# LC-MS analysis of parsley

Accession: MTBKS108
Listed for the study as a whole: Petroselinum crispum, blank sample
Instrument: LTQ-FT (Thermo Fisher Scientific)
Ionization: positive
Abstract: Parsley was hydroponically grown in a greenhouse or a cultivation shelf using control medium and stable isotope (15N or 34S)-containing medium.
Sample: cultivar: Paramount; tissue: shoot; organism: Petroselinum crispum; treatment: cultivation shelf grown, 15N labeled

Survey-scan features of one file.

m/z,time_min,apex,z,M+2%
522.229,56.12,3.8e4,-,-
1241.322,56.16,1.2e5,1,-
748.643,56.16,1.1e5,-,-
789.858,56.16,9.8e4,-,-
1405.369,56.16,7.2e4,1,-
517.966,56.16,5.8e4,-,-
460.763,56.16,5.6e4,-,-
395.083,56.16,5.2e4,-,-
703.188,56.16,4.9e4,-,-
829.219,56.16,4.2e4,-,-
670.710,56.16,4.0e4,-,-
480.171,56.16,3.7e4,-,-
520.465,56.19,7.0e4,2,-
397.101,56.19,6.9e4,-,-
691.146,56.19,5.4e4,-,-
518.090,56.19,5.2e4,-,-
840.142,56.19,4.5e4,-,-
1426.377,56.19,4.4e4,-,-
614.741,56.22,1.3e5,-,-
377.087,56.22,9.2e4,-,-
437.127,56.22,8.8e4,-,-
846.072,56.22,7.2e4,-,-
394.934,56.22,6.9e4,-,-
368.605,56.22,5.7e4,-,-
1048.311,56.22,5.5e4,1,-
479.850,56.22,5.0e4,-,-
837.209,56.22,4.5e4,-,-
396.094,56.22,4.0e4,-,-
1353.998,56.25,6.7e4,-,-
425.310,56.25,6.5e4,-,-
561.634,56.25,4.5e4,-,-
480.705,56.25,4.1e4,-,-
517.221,56.25,3.8e4,-,-
413.092,56.25,3.8e4,-,-
515.861,56.25,3.5e4,-,-
480.812,56.25,3.4e4,-,-
413.101,56.28,9.3e4,1,-
518.464,56.28,7.4e4,-,-
1343.878,56.28,6.5e4,-,-
460.753,56.28,6.2e4,-,-
